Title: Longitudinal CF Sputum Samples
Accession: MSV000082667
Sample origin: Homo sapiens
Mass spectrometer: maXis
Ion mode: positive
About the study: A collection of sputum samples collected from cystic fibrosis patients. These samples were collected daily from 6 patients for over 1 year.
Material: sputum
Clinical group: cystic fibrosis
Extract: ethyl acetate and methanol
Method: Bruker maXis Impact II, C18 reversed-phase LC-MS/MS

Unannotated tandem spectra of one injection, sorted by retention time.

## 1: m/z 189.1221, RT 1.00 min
**MAJOR (above 33% of base peak)** 86.092 132.100 143.115
**MINOR (below 8%)** 87.092 189.122

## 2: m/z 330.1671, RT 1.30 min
**MAJOR (above 33% of base peak)** 70.060 185.091 215.138
**MODERATE (8-33%)** 88.035 125.068 129.100 216.141 225.124 253.120 295.126

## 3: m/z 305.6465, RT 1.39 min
**MAJOR (above 33% of base peak)** 84.040 110.068 221.101
**MODERATE (8-33%)** 70.059 169.132 176.079 215.138 249.100 250.083 267.109

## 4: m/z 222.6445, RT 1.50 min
**MAJOR (above 33% of base peak)** 120.077
**MODERATE (8-33%)** 84.077 121.078 166.084
**MINOR (below 8%)** 131.049 147.109 148.074 149.059

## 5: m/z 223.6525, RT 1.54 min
**MAJOR (above 33% of base peak)** 120.077 147.110 148.073
**MODERATE (8-33%)** 84.077 86.091 129.099 130.082 148.116 166.083 173.128

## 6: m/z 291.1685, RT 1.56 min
**MAJOR (above 33% of base peak)** 84.076 129.099
**MODERATE (8-33%)** 72.076 84.040 110.067 136.058 139.082 143.115 152.055
**MINOR (below 8%)** 156.075

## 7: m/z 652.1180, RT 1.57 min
**MAJOR (above 33% of base peak)** 152.054
**MODERATE (8-33%)** 81.028 153.054
**MINOR (below 8%)** 84.039 161.055 255.056

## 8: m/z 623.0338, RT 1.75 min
**MAJOR (above 33% of base peak)** 455.988 477.990 540.009 558.019 623.037
**MODERATE (8-33%)** 331.956 355.166 442.198 475.999 541.010

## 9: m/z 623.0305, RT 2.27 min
**MAJOR (above 33% of base peak)** 540.009 623.030
**MODERATE (8-33%)** 290.929 393.973 395.961 413.984 455.985 475.994 477.988 558.018

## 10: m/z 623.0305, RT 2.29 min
**MAJOR (above 33% of base peak)** 393.970 477.989 540.008 558.014 623.033
**MODERATE (8-33%)** 415.969 455.987 475.992

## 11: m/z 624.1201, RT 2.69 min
**MAJOR (above 33% of base peak)** 622.029
**MODERATE (8-33%)** 136.060 216.087 455.998 477.991 540.005
**MINOR (below 8%)** 393.966 475.998 558.014

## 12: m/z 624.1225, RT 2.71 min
**MAJOR (above 33% of base peak)** 622.030
**MODERATE (8-33%)** 136.059 540.005
**MINOR (below 8%)** 81.030 152.053 216.085 393.970 475.998 477.988 541.004

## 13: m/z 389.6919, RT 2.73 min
**MAJOR (above 33% of base peak)** 70.060 110.067 215.137
**MODERATE (8-33%)** 84.041 86.093 102.053 199.108 227.105 239.118 267.113

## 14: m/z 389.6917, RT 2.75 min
**MAJOR (above 33% of base peak)** 70.060 110.067 215.138
**MODERATE (8-33%)** 199.107 221.102 227.102 267.112 354.173 356.147 378.140

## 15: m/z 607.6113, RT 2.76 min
**MAJOR (above 33% of base peak)** 112.047 136.059
**MODERATE (8-33%)** 81.028 152.055 166.051 192.078 201.120 211.108 216.086 265.122

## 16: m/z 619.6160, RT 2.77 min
**MAJOR (above 33% of base peak)** 112.047 136.060 216.087
**MODERATE (8-33%)** 81.028 152.052 192.074 477.987 540.006 558.018
**MINOR (below 8%)** 129.102

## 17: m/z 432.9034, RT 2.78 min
**MAJOR (above 33% of base peak)** 84.076 86.092 110.067 129.100
**MODERATE (8-33%)** 130.083 136.058 152.054 185.090 199.069 234.141

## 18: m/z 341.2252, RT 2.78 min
**MAJOR (above 33% of base peak)** 110.067
**MODERATE (8-33%)** 129.100 185.125 280.166 297.189
**MINOR (below 8%)** 84.077 86.095 127.084 136.074 228.111

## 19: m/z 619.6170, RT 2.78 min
**MAJOR (above 33% of base peak)** 112.047 136.059 216.088
**MODERATE (8-33%)** 81.028 152.055 161.061 255.055 332.075 475.994 540.007

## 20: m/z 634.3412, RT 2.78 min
**MAJOR (above 33% of base peak)** 136.059 216.088
**MODERATE (8-33%)** 112.046 152.055 185.164 213.159 221.111 285.119 303.124 404.178

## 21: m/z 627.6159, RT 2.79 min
**MAJOR (above 33% of base peak)** 112.047 136.060 152.055 216.086
**MODERATE (8-33%)** 81.029
**MINOR (below 8%)** 119.032 217.091 232.083 332.076 352.018

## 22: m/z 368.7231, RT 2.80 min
**MAJOR (above 33% of base peak)** 70.060 84.076 129.099 226.155
**MODERATE (8-33%)** 110.068 130.101 199.108 227.159 244.166
**MINOR (below 8%)** 227.100

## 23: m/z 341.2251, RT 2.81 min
**MAJOR (above 33% of base peak)** 110.068
**MODERATE (8-33%)** 70.060 84.077 86.092 129.099 136.073 280.166
**MINOR (below 8%)** 185.125 273.138 276.168

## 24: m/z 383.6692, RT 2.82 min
**MAJOR (above 33% of base peak)** 84.076 86.091 88.035 129.099 136.072 185.054
**MODERATE (8-33%)** 110.068 182.044 187.109 240.135

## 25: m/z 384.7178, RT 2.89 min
**MAJOR (above 33% of base peak)** 70.060 102.052 129.099 155.080 183.148 244.165
**MODERATE (8-33%)** 84.040 147.109 173.090 325.187

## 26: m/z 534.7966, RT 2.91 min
**MAJOR (above 33% of base peak)** 70.060 127.083 155.079 244.129 380.231
**MODERATE (8-33%)** 126.052 129.101 195.112 283.173 526.297

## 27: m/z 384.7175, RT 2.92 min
**MAJOR (above 33% of base peak)** 70.060 84.039 84.075 102.051 129.099 147.111 155.079 173.091 183.149 244.166

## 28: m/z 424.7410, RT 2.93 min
**MAJOR (above 33% of base peak)** 120.077
**MODERATE (8-33%)** 70.060 110.068 112.083 116.067 129.100 159.073 173.052 191.119 255.143

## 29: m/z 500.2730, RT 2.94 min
**MAJOR (above 33% of base peak)** 129.099 240.134 369.178
**MODERATE (8-33%)** 84.076 197.128 243.133 244.093 286.143 351.167 500.272

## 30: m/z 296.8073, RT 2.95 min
**MAJOR (above 33% of base peak)** 84.077 110.069 136.073
**MODERATE (8-33%)** 70.060 86.092 112.083 119.046 120.077 137.076 170.058

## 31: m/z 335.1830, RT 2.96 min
**MAJOR (above 33% of base peak)** 263.114 281.125
**MODERATE (8-33%)** 72.076 84.076 102.051 120.062 124.084 209.102 235.119 264.100

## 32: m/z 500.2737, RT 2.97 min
**MAJOR (above 33% of base peak)** 84.076 110.066 129.099 240.134
**MODERATE (8-33%)** 84.039 159.073 187.070 195.110 244.092 369.180

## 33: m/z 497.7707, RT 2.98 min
**MAJOR (above 33% of base peak)** 84.076 110.068 129.099 240.132 369.180
**MODERATE (8-33%)** 84.040 86.094 197.126 222.122 351.167

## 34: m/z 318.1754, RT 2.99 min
**MAJOR (above 33% of base peak)** 110.068 237.134
**MODERATE (8-33%)** 70.061 84.076 102.051 129.101 130.082 147.111 166.060 220.109

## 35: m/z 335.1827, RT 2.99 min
**MAJOR (above 33% of base peak)** 263.114 281.125
**MODERATE (8-33%)** 84.076 86.092 102.051 110.066 124.085 235.116 253.131 320.139

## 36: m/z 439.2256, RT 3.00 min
**MAJOR (above 33% of base peak)** 72.076 110.067 215.138
**MODERATE (8-33%)** 70.060 143.116 199.107 227.102 267.108 354.172 356.145

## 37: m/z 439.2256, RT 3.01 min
**MAJOR (above 33% of base peak)** 110.067 215.138
**MODERATE (8-33%)** 70.060 72.075 143.115 199.107 227.101 267.109 356.147 396.153

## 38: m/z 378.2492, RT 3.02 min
**MAJOR (above 33% of base peak)** 70.060 86.091 175.117 241.129 255.144 258.155 272.171 378.250
**MODERATE (8-33%)** 110.067 158.092

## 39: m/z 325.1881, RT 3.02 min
**MAJOR (above 33% of base peak)** 70.060 84.077 86.091 110.067 129.099
**MODERATE (8-33%)** 112.082 141.099 199.107 227.099 268.176

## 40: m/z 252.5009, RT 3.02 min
**MAJOR (above 33% of base peak)** 86.092 175.117 223.117 241.129
**MODERATE (8-33%)** 70.060 112.083 129.099 158.090 199.106 242.132

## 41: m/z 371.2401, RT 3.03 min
**MAJOR (above 33% of base peak)** 129.099
**MODERATE (8-33%)** 84.039 84.075 86.092 110.068 120.077 147.110 240.132 241.130 258.146

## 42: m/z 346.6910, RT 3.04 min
**MAJOR (above 33% of base peak)** 70.060 129.098 136.072 303.144 320.173
**MODERATE (8-33%)** 84.075 120.078 155.078 185.102 261.126

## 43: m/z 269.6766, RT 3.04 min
**MAJOR (above 33% of base peak)** 110.067
**MODERATE (8-33%)** 70.059 86.092 93.039 111.074 112.082 123.049 175.116 213.133
**MINOR (below 8%)** 140.080

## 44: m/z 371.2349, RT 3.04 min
**MAJOR (above 33% of base peak)** 129.099
**MODERATE (8-33%)** 84.075 86.093 110.067 120.077 130.104 147.110 223.114 240.134
**MINOR (below 8%)** 130.083

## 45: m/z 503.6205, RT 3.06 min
**MAJOR (above 33% of base peak)** 70.060 84.077 86.092 110.067 129.100 234.143
**MODERATE (8-33%)** 72.076 130.084 147.110 371.161

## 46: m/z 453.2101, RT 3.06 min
**MAJOR (above 33% of base peak)** 120.077 177.101 255.147
**MODERATE (8-33%)** 70.059 84.077 86.093 110.066 129.099 205.098 343.214

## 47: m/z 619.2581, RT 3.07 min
**MAJOR (above 33% of base peak)** 70.059 102.050 110.067 120.077 129.099 136.060 230.075 359.119 540.003 558.016

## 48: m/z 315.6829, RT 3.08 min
**MAJOR (above 33% of base peak)** 86.092 253.166
**MODERATE (8-33%)** 70.061 84.075 110.068 112.083 120.078 129.100 254.168 313.235

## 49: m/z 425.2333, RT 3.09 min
**MAJOR (above 33% of base peak)** 136.073 217.082 237.122 244.166
**MODERATE (8-33%)** 84.040 102.052 129.101 147.110 181.061 265.118

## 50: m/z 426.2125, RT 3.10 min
**MAJOR (above 33% of base peak)** 136.073 217.081 237.123 244.165
**MODERATE (8-33%)** 70.060 84.040 102.050 129.100 147.111 181.059

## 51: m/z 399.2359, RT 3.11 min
**MAJOR (above 33% of base peak)** 286.151 399.238
**MODERATE (8-33%)** 84.076 86.092 110.067 112.083 129.100 209.091 251.115 268.141

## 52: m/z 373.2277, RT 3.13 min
**MAJOR (above 33% of base peak)** 84.076 86.092 129.099 201.123
**MODERATE (8-33%)** 88.036 141.099 156.100 240.134 260.197
**MINOR (below 8%)** 258.146

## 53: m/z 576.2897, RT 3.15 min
**MAJOR (above 33% of base peak)** 110.068 348.168
**MODERATE (8-33%)** 129.099 130.083 147.111 234.144 320.173 321.176 371.158 576.289

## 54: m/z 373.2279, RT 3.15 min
**MAJOR (above 33% of base peak)** 84.076 86.092 129.099 201.123
**MODERATE (8-33%)** 84.041 110.068 136.072 240.133 241.118 260.199

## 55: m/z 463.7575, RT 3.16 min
**MAJOR (above 33% of base peak)** 215.138
**MODERATE (8-33%)** 70.060 120.079 129.101 173.089 201.087 216.139 269.124 340.163 357.191

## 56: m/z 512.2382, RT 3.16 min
**MAJOR (above 33% of base peak)** 110.068 136.072
**MODERATE (8-33%)** 70.060 84.077 86.091 111.074 116.067 155.080 194.091 267.112

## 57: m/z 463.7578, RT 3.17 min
**MAJOR (above 33% of base peak)** 70.060 215.138
**MODERATE (8-33%)** 86.092 129.100 136.073 173.090 201.086 216.143 340.162 357.191

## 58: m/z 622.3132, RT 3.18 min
**MAJOR (above 33% of base peak)** 203.102
**MODERATE (8-33%)** 70.059 86.093 101.066 129.099 204.105 230.112 231.097 330.136 540.004

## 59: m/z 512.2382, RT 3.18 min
**MAJOR (above 33% of base peak)** 70.060 110.068 116.067
**MODERATE (8-33%)** 86.090 102.051 129.097 136.074 155.080 239.113 267.109

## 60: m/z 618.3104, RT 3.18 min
**MAJOR (above 33% of base peak)** 70.059 86.092 129.099 187.106 201.121 203.104 227.102 330.132
**MODERATE (8-33%)** 199.105 215.099

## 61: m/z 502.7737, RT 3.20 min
**MAJOR (above 33% of base peak)** 84.040 86.092 101.067 118.083 145.095 187.108 280.164 345.189 446.235 474.230

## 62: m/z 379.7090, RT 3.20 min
**MAJOR (above 33% of base peak)** 136.073 159.111
**MODERATE (8-33%)** 72.076 84.076 129.100 130.083 147.111 215.138 235.144 310.179

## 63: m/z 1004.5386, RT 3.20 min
**MAJOR (above 33% of base peak)** 1004.541
**MINOR (below 8%)** 110.069 112.044 126.052 168.058 204.087 328.161 457.207 960.505

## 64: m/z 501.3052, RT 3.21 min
**MAJOR (above 33% of base peak)** 84.040 86.092 101.067 118.083 157.133 187.107 189.122 280.164 446.240 474.233

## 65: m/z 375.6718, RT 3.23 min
**MAJOR (above 33% of base peak)** 84.075 129.100 185.055 240.134
**MODERATE (8-33%)** 86.092 88.035 104.050 203.065 219.081 260.200

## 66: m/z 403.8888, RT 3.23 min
**MAJOR (above 33% of base peak)** 70.060 86.092 110.068 129.098 166.060 237.134
**MODERATE (8-33%)** 84.076 209.136 220.108 350.222

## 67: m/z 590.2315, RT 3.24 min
**MAJOR (above 33% of base peak)** 86.092 88.035 130.047 158.043 203.065 231.061 273.072
**MODERATE (8-33%)** 129.099 201.122 388.098

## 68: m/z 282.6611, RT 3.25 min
**MAJOR (above 33% of base peak)** 120.077
**MODERATE (8-33%)** 70.061 86.092 103.051 112.081 121.080 129.098 175.117 197.102 271.179

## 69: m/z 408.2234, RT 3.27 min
**MAJOR (above 33% of base peak)** 86.092 201.122 272.136 358.186 386.179
**MODERATE (8-33%)** 84.040 110.069 143.115 255.109 369.153

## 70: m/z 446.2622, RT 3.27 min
**MAJOR (above 33% of base peak)** 86.092 132.098 171.111 173.128 188.100 198.085 201.121 219.134
**MODERATE (8-33%)** 143.078 315.169

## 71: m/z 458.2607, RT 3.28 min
**MAJOR (above 33% of base peak)** 215.137
**MODERATE (8-33%)** 70.060 84.076 86.091 110.068 129.098 201.122 202.084 216.142 230.076

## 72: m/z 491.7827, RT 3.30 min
**MAJOR (above 33% of base peak)** 86.092 183.146 187.144 197.127 211.144 231.098 244.165 325.188
**MODERATE (8-33%)** 142.120 203.102

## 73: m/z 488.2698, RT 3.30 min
**MAJOR (above 33% of base peak)** 86.092 244.164 286.141
**MODERATE (8-33%)** 129.101 143.117 159.073 183.149 187.142 211.145 325.189

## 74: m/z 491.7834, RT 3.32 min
**MAJOR (above 33% of base peak)** 70.060 86.092 183.148 187.143 197.127 203.101 244.165 325.187
**MODERATE (8-33%)** 211.143 358.207

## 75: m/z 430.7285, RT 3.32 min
**MAJOR (above 33% of base peak)** 201.122
**MODERATE (8-33%)** 70.059 86.092 129.100 141.099 156.100 202.126 328.213 383.168 400.195

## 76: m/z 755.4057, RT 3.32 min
**MAJOR (above 33% of base peak)** 230.113 343.199 385.222 413.216
**MODERATE (8-33%)** 200.101 214.116 314.145 398.241 498.307 526.298

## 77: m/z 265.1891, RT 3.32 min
**MAJOR (above 33% of base peak)** 84.076 86.091 129.100
**MODERATE (8-33%)** 85.079 116.065 120.081 121.081 141.098 186.123
**MINOR (below 8%)** 130.105

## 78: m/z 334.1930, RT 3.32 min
**MAJOR (above 33% of base peak)** 136.073 239.113 251.101
**MODERATE (8-33%)** 70.061 130.084 146.058 147.111 169.132 278.152 322.153

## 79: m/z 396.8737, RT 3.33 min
**MAJOR (above 33% of base peak)** 110.068 120.077
**MODERATE (8-33%)** 70.060 84.041 84.076 86.092 129.099 136.074 201.119 225.096

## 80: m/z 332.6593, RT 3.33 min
**MAJOR (above 33% of base peak)** 86.092 110.068 136.072 239.113 251.104 322.153
**MODERATE (8-33%)** 129.100 167.089 169.131 195.086

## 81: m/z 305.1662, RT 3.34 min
**MAJOR (above 33% of base peak)** 84.076 86.092 129.100 173.127
**MODERATE (8-33%)** 120.077 130.102 184.106 209.091 226.117 244.128

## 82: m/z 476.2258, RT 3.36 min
**MAJOR (above 33% of base peak)** 86.092 201.122
**MODERATE (8-33%)** 84.076 102.051 120.077 129.099 141.100 147.111 156.100 187.071

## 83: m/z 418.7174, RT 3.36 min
**MAJOR (above 33% of base peak)** 86.092 187.143
**MODERATE (8-33%)** 84.040 101.066 120.078 129.100 142.120 172.070 269.125 305.163

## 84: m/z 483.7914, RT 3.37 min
**MAJOR (above 33% of base peak)** 86.092 129.099 456.294
**MODERATE (8-33%)** 84.076 169.095 175.117 254.151 439.270 457.297 483.792

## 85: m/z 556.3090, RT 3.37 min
**MAJOR (above 33% of base peak)** 214.117 230.113
**MODERATE (8-33%)** 70.060 72.078 86.091 110.068 136.073 213.085 215.135 231.111

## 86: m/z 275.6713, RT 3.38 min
**MAJOR (above 33% of base peak)** 110.068 235.119
**MODERATE (8-33%)** 70.060 86.091 138.062 162.101 166.059 181.107 207.124 209.102

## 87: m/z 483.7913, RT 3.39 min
**MAJOR (above 33% of base peak)** 86.092 129.100 169.095 175.120 439.262 456.294
**MODERATE (8-33%)** 84.076 136.072 271.176 457.298

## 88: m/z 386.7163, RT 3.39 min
**MAJOR (above 33% of base peak)** 86.092 136.072 173.126 235.143
**MODERATE (8-33%)** 84.076 129.100 130.083 147.111 310.177
**MINOR (below 8%)** 120.078

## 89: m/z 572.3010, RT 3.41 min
**MAJOR (above 33% of base peak)** 70.060 129.099 203.102 231.098
**MODERATE (8-33%)** 84.076 140.068 216.134 230.112 313.186 442.232

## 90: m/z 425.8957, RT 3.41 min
**MAJOR (above 33% of base peak)** 70.061 110.066 136.074 215.138 381.227 399.235
**MODERATE (8-33%)** 86.092 102.051 199.106 267.108

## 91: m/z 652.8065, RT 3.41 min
**MAJOR (above 33% of base peak)** 129.099
**MODERATE (8-33%)** 84.077 86.091 147.111 213.085 226.117 244.130 258.144 276.159 544.207

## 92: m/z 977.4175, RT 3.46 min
**MAJOR (above 33% of base peak)** 274.094
**MODERATE (8-33%)** 126.052 129.098 167.032 179.034 196.057 204.085 215.143 226.154 292.100

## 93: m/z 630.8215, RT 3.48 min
**MAJOR (above 33% of base peak)** 215.138 244.094
**MODERATE (8-33%)** 70.059 86.091 120.078 136.072 197.132 203.104 216.097 229.156

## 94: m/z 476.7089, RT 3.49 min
**MAJOR (above 33% of base peak)** 86.091 201.123 229.118
**MODERATE (8-33%)** 110.067 120.075 129.099 136.073 170.060 183.109 215.138

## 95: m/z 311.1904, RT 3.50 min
**MAJOR (above 33% of base peak)** 86.092 110.067 235.118
**MODERATE (8-33%)** 70.060 157.131 162.100 166.060 181.107 207.123 209.103

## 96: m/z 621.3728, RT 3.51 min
**MAJOR (above 33% of base peak)** 235.118 340.198 437.251
**MODERATE (8-33%)** 70.059 102.052 110.069 207.123 209.101 419.242 540.010

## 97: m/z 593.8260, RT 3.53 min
**MAJOR (above 33% of base peak)** 84.040 84.076 86.092 101.067 118.083 129.099 183.110 229.117
**MODERATE (8-33%)** 230.116 242.149

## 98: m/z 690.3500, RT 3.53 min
**MAJOR (above 33% of base peak)** 251.105 435.192
**MODERATE (8-33%)** 157.132 185.092 185.128 189.085 268.129 286.140 436.196 506.230

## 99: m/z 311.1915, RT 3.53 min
**MAJOR (above 33% of base peak)** 84.076 86.091 110.068 129.099 136.073 235.117
**MODERATE (8-33%)** 72.076 157.132 166.060 209.104

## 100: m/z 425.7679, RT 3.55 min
**MAJOR (above 33% of base peak)** 86.091 110.068
**MODERATE (8-33%)** 111.072 175.117 178.132 223.154 242.150 251.148
**MINOR (below 8%)** 129.099 271.175

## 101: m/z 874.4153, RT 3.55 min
**MAJOR (above 33% of base peak)** 401.204
**MODERATE (8-33%)** 86.091 213.085 284.124 286.136 402.210 456.209 502.251
**MINOR (below 8%)** 355.162 385.175

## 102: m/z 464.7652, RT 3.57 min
**MAJOR (above 33% of base peak)** 86.092 132.099 143.115 253.166 385.219
**MODERATE (8-33%)** 84.039 101.067 189.121 368.193 454.242

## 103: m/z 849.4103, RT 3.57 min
**MAJOR (above 33% of base peak)** 348.167 502.251 849.409
**MODERATE (8-33%)** 110.068 213.086 320.173 349.171 503.256 560.248 639.307

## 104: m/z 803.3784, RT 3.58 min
**MAJOR (above 33% of base peak)** 224.103 242.113 311.136 371.120 415.256 424.221 555.206 668.289
**MODERATE (8-33%)** 185.091 245.076

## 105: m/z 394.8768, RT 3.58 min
**MAJOR (above 33% of base peak)** 86.092 110.067
**MODERATE (8-33%)** 84.075 120.079 129.099 130.083 131.079 157.058 209.102 223.156

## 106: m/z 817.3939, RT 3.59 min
**MAJOR (above 33% of base peak)** 213.087 284.124 401.204
**MODERATE (8-33%)** 201.122 229.118 298.141 383.193 399.189 402.204 403.184

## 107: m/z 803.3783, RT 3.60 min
**MAJOR (above 33% of base peak)** 224.101 242.113 245.077 298.176 311.136 371.119 415.257 424.219 555.206 668.288

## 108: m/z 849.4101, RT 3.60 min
**MAJOR (above 33% of base peak)** 348.167 502.252 849.409
**MODERATE (8-33%)** 110.069 213.087 314.136 320.172 503.255 560.243 661.298

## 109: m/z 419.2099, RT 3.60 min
**MAJOR (above 33% of base peak)** 86.092 120.078 129.100 136.073 187.143
**MODERATE (8-33%)** 70.060 113.068 114.052 124.085 166.084

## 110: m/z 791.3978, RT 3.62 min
**MAJOR (above 33% of base peak)** 286.177 435.192
**MODERATE (8-33%)** 86.092 173.090 185.088 251.106 268.128 357.215 436.197 506.229

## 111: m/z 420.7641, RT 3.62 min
**MAJOR (above 33% of base peak)** 86.092 129.099 155.079 199.180 284.125
**MODERATE (8-33%)** 70.060 84.076 136.074 147.111 218.149

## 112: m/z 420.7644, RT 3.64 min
**MAJOR (above 33% of base peak)** 86.092 155.079 284.124
**MODERATE (8-33%)** 70.060 84.076 129.100 199.180 218.150 307.681 397.209

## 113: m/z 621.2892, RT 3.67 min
**MAJOR (above 33% of base peak)** 129.099 136.073 217.081 226.155 237.122 245.076 328.118 355.200
**MODERATE (8-33%)** 133.057 346.127

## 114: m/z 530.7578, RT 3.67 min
**MAJOR (above 33% of base peak)** 86.092 110.068 120.077
**MODERATE (8-33%)** 84.039 101.068 116.068 118.083 183.113 268.140 282.118

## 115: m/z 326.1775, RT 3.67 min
**MAJOR (above 33% of base peak)** 74.055 86.092 112.082 175.116 201.122 253.166 288.204 305.161
**MODERATE (8-33%)** 120.077 322.191

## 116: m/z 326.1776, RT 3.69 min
**MAJOR (above 33% of base peak)** 74.055 86.091 112.083 120.078 175.115 201.122 288.203 305.162
**MODERATE (8-33%)** 84.039 253.165

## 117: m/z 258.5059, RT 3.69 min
**MAJOR (above 33% of base peak)** 70.060 86.092 120.077
**MODERATE (8-33%)** 84.075 103.051 129.099 157.105 185.103 242.192 253.165

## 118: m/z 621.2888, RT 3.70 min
**MAJOR (above 33% of base peak)** 86.093 129.101 215.141 217.083 226.153 245.078 346.128 355.202 540.007 558.024
